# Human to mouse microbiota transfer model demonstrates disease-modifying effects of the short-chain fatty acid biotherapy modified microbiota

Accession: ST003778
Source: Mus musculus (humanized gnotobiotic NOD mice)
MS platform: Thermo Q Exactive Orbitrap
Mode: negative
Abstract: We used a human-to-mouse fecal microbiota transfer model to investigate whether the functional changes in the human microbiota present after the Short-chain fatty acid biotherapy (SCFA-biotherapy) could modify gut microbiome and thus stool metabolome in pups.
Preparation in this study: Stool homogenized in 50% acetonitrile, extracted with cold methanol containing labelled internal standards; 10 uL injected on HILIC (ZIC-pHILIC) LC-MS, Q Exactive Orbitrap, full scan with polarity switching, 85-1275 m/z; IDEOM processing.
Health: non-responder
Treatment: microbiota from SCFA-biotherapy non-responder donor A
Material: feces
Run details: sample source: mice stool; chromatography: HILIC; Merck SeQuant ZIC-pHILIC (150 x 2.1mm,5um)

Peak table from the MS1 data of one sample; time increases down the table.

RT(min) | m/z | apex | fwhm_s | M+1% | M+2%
0.57 | 106.0408 | 7.1e5 | 11 | - | -
1.09 | 106.0408 | 1.3e6 | 10 | 5 | -
1.10 | 107.0360 | 3.3e5 | 5 | - | -
1.73 | 106.0408 | 1.3e6 | 4 | 6 | -
2.30 | 106.0408 | 1.2e6 | 6 | 5 | -
2.91 | 713.4723 | 3.4e5 | 8 | - | -
2.93 | 487.3048 | 9.7e5 | 11 | 28 | 33
3.05 | 865.5000 | 1.7e6 | 15 | 56 | -
3.07 | 817.5009 | 7.4e5 | 10 | - | -
3.07 | 740.5165 | 5.8e5 | 9 | - | -
3.07 | 815.4938 | 5.4e5 | 11 | - | -
3.10 | 653.5098 | 9.6e5 | 12 | - | -
3.10 | 464.2905 | 5.1e5 | 6 | - | -
3.10 | 660.3569 | 4.1e5 | 9 | - | -
3.12 | 738.5058 | 1.6e6 | 15 | - | -
3.12 | 588.4688 | 6.5e5 | 8 | - | -
3.12 | 553.3468 | 5.6e5 | 8 | - | -
3.12 | 596.4941 | 3.2e5 | 7 | - | -
3.13 | 575.4641 | 1.9e6 | 13 | - | -
3.13 | 489.2750 | 9.4e5 | 10 | - | -
3.13 | 714.5098 | 8.8e5 | 10 | - | -
3.13 | 566.3518 | 8.7e5 | 7 | - | -
3.13 | 631.4940 | 6.4e5 | 8 | 37 | -
3.13 | 776.5115 | 4.6e5 | 9 | - | -
3.13 | 924.5065 | 3.6e5 | 12 | - | -
3.13 | 505.3348 | 3.2e5 | 6 | - | -
3.15 | 574.4509 | 2.8e6 | 19 | - | -
3.15 | 475.2876 | 2.6e6 | 17 | - | -
3.15 | 591.4620 | 2.4e6 | 12 | - | -
3.15 | 602.4444 | 7.2e5 | 10 | - | -
3.15 | 387.1556 | 5.0e5 | 7 | - | -
3.16 | 573.4512 | 1.8e6 | 15 | - | -
3.16 | 461.7500 | 1.7e6 | 15 | - | -
3.16 | 463.2880 | 1.5e6 | 13 | - | -
3.16 | 616.4608 | 1.4e6 | 15 | - | -
3.16 | 453.3575 | 7.0e5 | 6 | - | -
3.16 | 481.3315 | 6.7e5 | 9 | - | -
3.16 | 587.4296 | 5.7e5 | 8 | - | -
3.18 | 495.3469 | 8.9e5 | 13 | - | -
3.18 | 484.3166 | 7.4e5 | 5 | - | -
